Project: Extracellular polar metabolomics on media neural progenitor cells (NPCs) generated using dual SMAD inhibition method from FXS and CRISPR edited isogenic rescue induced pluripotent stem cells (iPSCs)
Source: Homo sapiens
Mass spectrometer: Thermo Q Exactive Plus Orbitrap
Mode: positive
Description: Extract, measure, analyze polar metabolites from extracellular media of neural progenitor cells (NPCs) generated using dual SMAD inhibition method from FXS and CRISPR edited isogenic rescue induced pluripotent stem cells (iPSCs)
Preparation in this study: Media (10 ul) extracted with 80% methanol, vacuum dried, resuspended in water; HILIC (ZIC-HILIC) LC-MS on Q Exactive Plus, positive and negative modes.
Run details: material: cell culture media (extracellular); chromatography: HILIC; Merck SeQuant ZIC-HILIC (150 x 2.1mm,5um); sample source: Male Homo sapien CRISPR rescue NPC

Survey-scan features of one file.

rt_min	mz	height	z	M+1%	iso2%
0.60	88.076	4.4e6	-	-	-
0.67	95.061	8.3e5	-	-	-
0.77	90.092	1.4e6	-	-	-
0.84	130.159	1.4e7	1	9	-
0.91	105.102	2.7e6	-	-	-
0.91	90.092	1.5e6	-	-	-
1.08	88.076	4.5e6	-	-	-
1.08	127.087	5.9e5	-	-	-
1.16	168.069	3.7e6	-	-	-
1.16	119.090	8.6e5	-	-	-
1.23	90.092	1.5e6	-	-	-
1.44	127.087	6.7e5	1	9	-
1.49	237.196	1.0e6	1	16	-
1.49	73.077	8.0e5	-	-	-
1.49	98.072	7.7e5	-	-	-
1.49	97.076	6.3e5	-	-	-
1.52	126.055	2.5e6	-	-	-
1.64	88.076	4.8e6	-	-	-
1.78	127.087	6.7e5	-	-	-
1.90	487.268	1.3e6	1	28	-
1.90	664.462	7.9e5	1	42	-
1.90	708.489	6.0e5	1	39	-
1.90	399.250	5.8e5	1	18	-
1.92	449.312	1.6e7	1	26	4
1.92	393.285	3.0e6	1	22	-
1.92	376.259	2.0e6	1	21	-
1.92	336.228	1.9e6	1	18	-
1.92	471.294	1.5e6	1	26	-
1.92	576.410	1.1e6	1	33	6
1.92	620.436	1.0e6	1	33	-
1.92	532.384	9.9e5	1	33	-
1.92	114.092	9.1e5	-	-	-
1.92	488.358	8.7e5	1	27	-
1.92	494.370	6.7e5	1	30	-
1.92	444.332	6.3e5	1	26	-
1.95	415.211	9.1e5	1	29	-
1.97	432.238	9.6e5	1	25	-
2.00	387.180	3.9e6	1	25	3
2.00	404.206	1.3e6	1	25	-
2.00	105.070	6.8e5	-	-	-
2.00	243.183	5.4e5	2	34	-
2.12	279.093	6.9e6	1	19	2
2.21	290.268	1.1e7	1	17	2
2.21	672.408	7.7e5	2	69	-
2.21	564.359	5.9e5	1	23	-
2.21	604.353	5.9e5	1	31	-
2.21	648.379	5.4e5	1	37	-
2.24	650.395	7.5e5	2	67	-
2.24	694.421	7.2e5	2	71	-
2.24	520.332	6.6e5	1	24	-
2.24	716.434	6.5e5	2	64	-
2.24	606.369	6.3e5	2	60	-
2.24	738.447	6.0e5	2	56	-
2.24	560.327	5.5e5	1	34	-
2.26	476.306	7.8e5	1	24	-
2.26	628.382	6.9e5	2	73	-
2.29	226.180	1.6e6	1	13	-
2.29	432.280	8.5e5	1	21	-
2.29	244.190	5.9e5	-	-	-
2.33	388.253	9.1e5	1	18	-
2.33	343.295	5.7e5	1	26	-
2.38	344.227	1.1e6	1	13	-
2.41	302.196	1.8e6	1	15	-
2.41	283.175	1.0e6	1	12	-
2.41	300.201	8.4e5	1	16	-
2.43	239.148	2.3e6	1	12	7
2.45	144.982	6.2e6	-	-	-
2.45	146.980	2.8e6	-	-	-
2.45	449.311	1.6e6	-	-	-
2.45	359.120	1.5e6	1	12	6
2.45	276.195	1.3e6	-	-	-
2.50	416.248	5.9e5	-	-	-
2.50	372.222	5.8e5	1	21	-
2.53	105.102	3.8e6	-	-	-
2.53	195.122	1.3e6	1	9	-
2.53	328.196	5.8e5	1	14	-
2.55	114.091	8.6e7	1	0	-
2.55	115.095	5.5e6	1	3	-
2.55	88.076	5.3e6	-	-	-
2.55	113.107	1.7e6	-	-	-
2.55	247.166	5.9e5	-	-	-
2.55	104.118	5.7e5	-	-	-
2.55	118.065	5.4e5	-	-	-
2.76	242.284	2.0e6	1	17	-
2.84	151.096	5.9e5	-	-	-
2.88	105.102	3.0e6	-	-	-
2.93	113.107	1.5e6	-	-	-
3.00	127.087	6.1e5	-	-	-
3.03	91.055	6.0e5	-	-	-
3.05	202.180	1.7e6	1	14	-
3.10	124.059	2.6e6	-	-	-
3.15	104.107	2.7e6	-	-	-
3.17	355.063	2.6e6	1	19	5
3.17	206.024	1.1e6	-	-	-
3.17	91.055	6.5e5	-	-	-
3.20	123.055	9.4e7	1	0	-
3.20	124.059	6.1e6	1	3	-
3.20	80.050	6.6e5	-	-	-
3.24	127.087	7.0e5	-	-	-
3.27	115.087	8.9e5	-	-	-
3.29	90.092	1.6e6	1	5	-
3.31	167.093	1.8e6	1	8	-
3.34	91.055	9.7e5	-	-	-
3.41	148.097	5.5e5	-	-	-
3.46	178.122	4.4e7	1	13	1
3.46	136.062	8.4e6	-	-	-
3.46	124.087	4.1e6	-	-	-
3.46	127.087	7.6e5	-	-	-
3.46	129.102	6.1e5	-	-	-
3.48	439.327	1.4e6	1	25	-
3.51	138.102	7.8e5	-	-	-
3.53	105.102	3.2e6	-	-	-
3.60	124.087	4.1e6	-	-	-
3.60	127.123	3.6e6	-	-	-
3.60	140.118	8.6e5	-	-	-
3.63	104.107	3.7e6	-	-	-
3.63	134.060	2.3e6	-	-	-
3.63	121.040	1.6e6	1	7	-
3.63	139.050	1.0e6	1	8	-
3.63	91.055	7.4e5	-	-	-
3.65	157.170	6.8e5	-	-	-
3.67	170.087	1.0e6	-	-	-
3.70	102.128	5.9e5	-	-	-
3.72	170.081	1.7e8	1	9	1
3.72	152.070	2.8e7	1	0	-
3.72	134.060	4.8e6	1	9	-
3.72	153.074	2.2e6	1	4	-
3.74	127.123	4.2e6	1	7	-
3.74	124.076	1.0e6	1	8	-
3.74	171.078	7.0e5	-	-	-
3.77	170.074	9.2e5	-	-	-
3.82	88.076	5.1e6	-	-	-
3.82	123.055	4.7e6	-	-	-
3.82	150.055	1.2e6	1	11	-
3.84	105.102	3.3e6	-	-	-
3.86	168.065	9.5e5	1	11	-
3.91	90.092	1.5e6	-	-	-
3.94	126.055	1.9e6	-	-	-
3.94	127.087	7.9e5	-	-	-
3.98	168.069	2.5e6	-	-	-
4.01	150.112	1.4e6	1	8	-
4.01	144.982	8.4e5	-	-	-
4.15	90.092	1.6e6	-	-	-
4.25	140.037	6.5e5	-	-	-
4.27	222.115	3.5e7	1	10	5
4.27	118.086	1.6e7	-	-	-
4.27	244.097	2.6e6	1	11	-
4.27	260.071	1.7e6	1	11	9
4.27	267.173	1.4e6	1	13	-
4.27	343.189	1.4e6	1	14	-
4.27	326.210	1.2e6	1	15	-
4.27	443.224	1.1e6	1	21	8
4.27	159.149	8.7e5	1	10	-
4.27	465.206	5.3e5	1	17	-
4.30	90.092	1.3e6	-	-	-
4.37	104.107	3.6e6	-	-	-
4.39	124.087	4.8e6	-	-	-
4.39	90.092	1.7e6	-	-	-
4.39	73.077	7.3e5	-	-	-
4.39	247.166	6.3e5	1	15	-
4.41	98.072	6.8e5	-	-	-
4.44	127.123	3.0e6	-	-	-
4.44	202.107	1.3e6	-	-	-
4.44	127.087	7.6e5	-	-	-
4.44	97.076	6.2e5	-	-	-
4.46	220.118	1.8e7	1	10	-
4.49	242.099	1.8e6	1	10	-
4.53	166.097	7.8e5	-	-	-
4.53	245.095	6.5e5	1	14	-
4.58	136.062	1.0e7	-	-	-
4.61	210.133	5.2e6	1	8	-
4.61	113.107	3.2e6	-	-	-
4.61	137.046	7.5e5	-	-	-
4.63	104.118	8.6e5	-	-	-
4.68	105.102	4.1e6	-	-	-
4.70	103.054	1.8e6	-	-	-
4.73	170.081	3.9e6	1	9	-
4.73	144.982	3.2e6	-	-	-
4.73	146.980	1.5e6	-	-	-
4.73	114.066	1.4e6	1	6	-
4.73	130.159	1.2e6	-	-	-
4.73	152.070	1.1e6	-	-	-
4.75	104.107	2.3e6	-	-	-
4.75	104.118	1.1e6	-	-	-
4.75	137.065	5.7e5	-	-	-
4.77	91.055	7.5e5	-	-	-
4.77	166.078	5.6e5	-	-	-
4.82	166.086	1.1e8	1	10	-
4.82	120.081	1.1e8	1	9	-
4.82	103.054	7.6e6	1	9	-
4.82	234.077	2.2e6	-	-	-
4.82	144.081	1.8e6	1	14	-
4.82	149.060	1.5e6	1	11	-
4.82	210.050	7.7e5	-	-	-
4.82	328.138	7.0e5	1	20	-
4.84	118.065	3.2e6	1	8	6
4.84	131.049	1.2e6	1	11	-
4.84	190.086	1.0e6	1	11	-
4.84	107.049	8.2e5	-	-	-
4.87	127.087	8.7e5	-	-	-
4.89	250.050	3.0e6	-	-	-
4.89	294.154	2.4e6	1	12	-
4.89	90.092	1.4e6	-	-	-
4.89	194.084	1.1e6	-	-	-
4.89	112.087	7.4e5	-	-	-
4.89	145.133	7.2e5	-	-	-
4.89	180.138	6.3e5	-	-	-
4.92	88.076	7.6e6	1	4	-
4.92	194.102	1.9e6	-	-	-
4.94	276.144	1.2e6	1	14	-
4.96	104.107	3.1e6	-	-	-
4.96	139.098	9.3e5	1	8	-
5.01	88.076	7.5e6	1	4	-
5.06	159.028	2.1e6	1	8	-
5.06	90.092	1.5e6	-	-	-
5.08	126.055	1.7e6	-	-	-
5.08	95.061	1.2e6	-	-	-
5.11	118.086	2.1e7	1	6	-
5.11	137.046	1.4e7	1	6	-
5.11	74.097	6.3e6	-	-	-
5.11	194.117	1.1e6	-	-	-
5.13	72.081	2.3e6	-	-	-
5.13	112.051	2.1e6	1	4	-
5.15	95.061	1.2e6	-	-	-
5.18	86.097	5.7e6	-	-	-
5.18	105.102	5.1e6	1	5	-
5.20	104.118	1.4e6	-	-	-
5.20	87.092	8.6e5	-	-	-
5.23	126.103	8.9e5	1	9	-
5.25	113.107	3.9e6	1	7	-
5.25	87.100	1.8e6	-	-	-
5.25	140.118	1.4e6	1	14	-
5.25	127.087	1.1e6	-	-	-
5.25	141.102	1.0e6	-	-	-
5.27	171.113	4.0e6	-	-	-
5.27	138.102	1.9e6	-	-	-
5.27	224.128	1.6e6	-	-	-
5.27	111.092	1.3e6	-	-	-
5.27	115.087	1.1e6	-	-	-
5.27	129.102	1.0e6	-	-	-
5.27	139.123	8.5e5	1	10	24
5.30	156.042	1.3e6	-	-	-
5.30	115.123	6.8e5	-	-	-
5.32	132.102	8.6e7	1	0	-
5.32	86.097	3.7e7	1	5	-
5.32	212.095	1.7e7	1	8	5
5.32	133.105	6.1e6	1	3	-
5.32	144.102	7.7e5	-	-	-
5.34	235.074	1.2e6	1	10	-
5.37	343.200	3.9e6	1	16	6
5.37	360.179	2.4e6	1	14	-
5.37	327.205	1.2e6	-	-	-
5.37	342.216	1.1e6	-	-	-
5.44	277.061	1.8e7	1	8	8
5.44	515.160	4.7e6	1	17	14
5.44	753.257	1.3e6	-	-	-
5.44	204.123	9.3e5	-	-	-
5.51	239.082	2.6e6	-	-	-
5.51	262.091	8.8e5	-	-	-
5.51	239.059	7.8e5	-	-	-
5.56	239.118	1.3e7	1	8	-
5.56	239.068	4.0e6	-	-	-
5.56	477.240	2.8e6	-	-	-
5.56	239.147	2.7e6	-	-	-
5.56	79.477	1.1e6	-	-	-
5.58	481.195	9.4e5	-	-	-
5.58	237.091	6.3e5	-	-	-
5.60	239.106	2.0e9	1	8	4
5.60	242.098	6.8e5	-	-	-
5.63	477.204	5.3e8	1	20	8
5.63	240.104	1.2e7	-	-	-
5.63	953.400	8.8e6	1	45	26
5.63	953.902	2.0e6	1	55	-
5.63	119.300	1.1e6	-	-	-
5.65	715.302	3.2e7	1	31	16
5.65	99.091	2.0e6	-	-	-
5.65	239.221	1.5e6	-	-	-
5.65	79.478	1.4e6	-	-	-
5.65	152.037	1.3e6	-	-	-
5.67	239.122	4.7e6	-	-	-
5.67	239.086	2.9e6	-	-	-
5.70	150.058	5.5e6	-	-	-
5.70	370.200	5.2e6	1	14	-
5.70	239.125	3.5e6	-	-	-
5.70	221.095	1.2e6	-	-	-
5.77	130.159	2.5e6	-	-	-
5.77	388.156	2.3e6	1	20	-
5.77	104.053	2.2e6	-	-	-
5.79	133.032	7.1e6	1	8	4
5.79	88.076	1.8e6	-	-	-
5.79	312.194	6.8e5	-	-	-
5.81	150.058	1.7e7	1	6	5
5.81	450.193	1.8e6	-	-	-
5.84	86.097	1.0e7	-	-	-
5.84	188.070	8.3e6	1	12	-
5.84	284.163	5.6e6	-	-	-
5.84	74.097	5.1e6	-	-	-
5.84	104.053	2.3e6	-	-	-
5.84	164.092	1.1e6	-	-	-
5.84	239.140	7.5e5	-	-	-
5.86	277.061	1.4e7	-	-	-
5.86	205.097	5.3e6	1	12	-
5.86	515.160	3.7e6	1	20	17
5.86	443.195	1.8e6	1	35	-
5.86	975.382	1.2e6	1	41	27
5.86	297.158	9.1e5	-	-	-
5.86	129.102	8.9e5	-	-	-
5.86	436.123	8.5e5	-	-	-
5.86	280.138	6.6e5	-	-	-
5.88	737.284	4.6e6	1	29	19
5.88	279.059	1.1e6	-	-	-
5.88	262.091	8.1e5	-	-	-
5.91	198.025	3.7e6	1	6	11
5.91	360.179	3.3e6	1	12	5
5.91	113.107	2.7e6	-	-	-
5.93	499.186	6.1e6	1	20	8
5.93	343.200	5.4e6	1	13	4
5.93	130.159	4.2e6	-	-	-
5.93	342.216	1.7e6	1	11	-
5.93	327.205	1.5e6	1	14	-
5.93	278.065	1.4e6	-	-	-
5.93	139.123	7.7e5	-	-	-
5.96	88.076	5.2e6	-	-	-
5.96	90.092	1.1e6	-	-	-
5.96	127.087	1.0e6	-	-	-
5.98	126.055	1.0e6	-	-	-
6.00	261.087	9.1e6	-	-	-
6.00	74.097	6.7e6	-	-	-
6.00	139.050	2.0e6	1	7	-
6.05	105.102	5.4e6	-	-	-
6.05	125.071	2.5e6	-	-	-
6.05	90.092	1.4e6	1	4	-
6.05	112.051	6.3e5	-	-	-
6.15	136.062	7.6e6	-	-	-
6.15	131.118	4.7e6	1	7	-
6.15	147.113	3.2e6	1	7	-
6.22	136.062	8.1e6	-	-	-
6.22	104.107	1.8e6	-	-	-
6.22	115.123	9.8e5	1	7	-
6.24	124.087	3.2e6	-	-	-
6.24	127.087	1.5e6	-	-	-
6.24	90.092	1.3e6	-	-	-
6.24	111.092	1.3e6	-	-	-
6.24	126.055	1.2e6	1	9	-
6.24	95.061	1.1e6	-	-	-
6.27	144.982	7.8e5	-	-	-
6.29	74.097	7.2e6	-	-	-
6.29	123.055	3.7e6	-	-	-
6.29	152.057	9.3e5	-	-	-
6.31	127.123	1.2e6	-	-	-
6.34	72.081	1.2e7	-	-	-
6.41	72.081	3.7e7	-	-	-
6.41	127.087	1.6e6	-	-	-
6.43	129.102	3.2e6	1	7	-
6.43	126.103	1.4e6	-	-	-
6.46	118.086	8.4e7	1	0	-
6.46	140.118	1.8e6	-	-	-
6.48	72.081	3.8e7	1	5	-
6.48	136.062	8.7e6	-	-	-
6.48	119.090	4.9e6	1	3	-
6.48	104.107	2.2e6	-	-	-
6.48	168.069	1.7e6	1	5	-
6.48	115.087	1.6e6	-	-	-
6.48	104.071	1.6e6	-	-	-
6.48	141.102	1.4e6	-	-	-
6.48	139.123	1.0e6	-	-	-
6.48	86.097	8.4e5	-	-	-
6.48	154.134	7.0e5	1	9	-
6.48	100.112	6.7e5	-	-	-
6.48	194.084	5.6e5	-	-	-
6.50	105.102	7.3e6	-	-	-
6.50	171.113	3.7e6	1	9	-
6.50	104.118	2.5e6	-	-	-
6.50	127.087	1.8e6	-	-	-
6.50	126.103	1.7e6	-	-	-
6.50	87.092	1.5e6	-	-	-
6.50	90.092	1.3e6	-	-	-
6.50	107.061	7.5e5	-	-	-
6.50	109.076	7.4e5	-	-	-
6.50	159.113	5.9e5	-	-	-
6.53	88.076	8.3e6	-	-	-
6.58	88.076	7.8e6	-	-	-
6.60	113.107	5.8e6	1	7	-
6.60	138.102	3.7e6	-	-	-
6.67	354.168	8.0e5	1	23	-
6.69	116.071	3.2e8	1	0	-
6.69	70.066	2.2e7	1	7	-
6.69	117.074	1.8e7	1	2	-
6.69	147.044	1.4e6	-	-	-
6.69	246.094	8.2e5	-	-	-
6.72	136.062	6.0e6	-	-	-
6.72	157.097	7.4e5	-	-	-
6.74	116.067	2.0e6	-	-	-
6.74	224.113	8.2e5	1	11	-
6.77	234.077	3.3e6	1	8	6
6.77	104.118	2.8e6	-	-	-
6.77	116.065	1.1e6	-	-	-
6.77	117.068	1.0e6	-	-	-
6.77	226.045	6.9e5	1	13	-
6.77	116.058	5.6e5	-	-	-
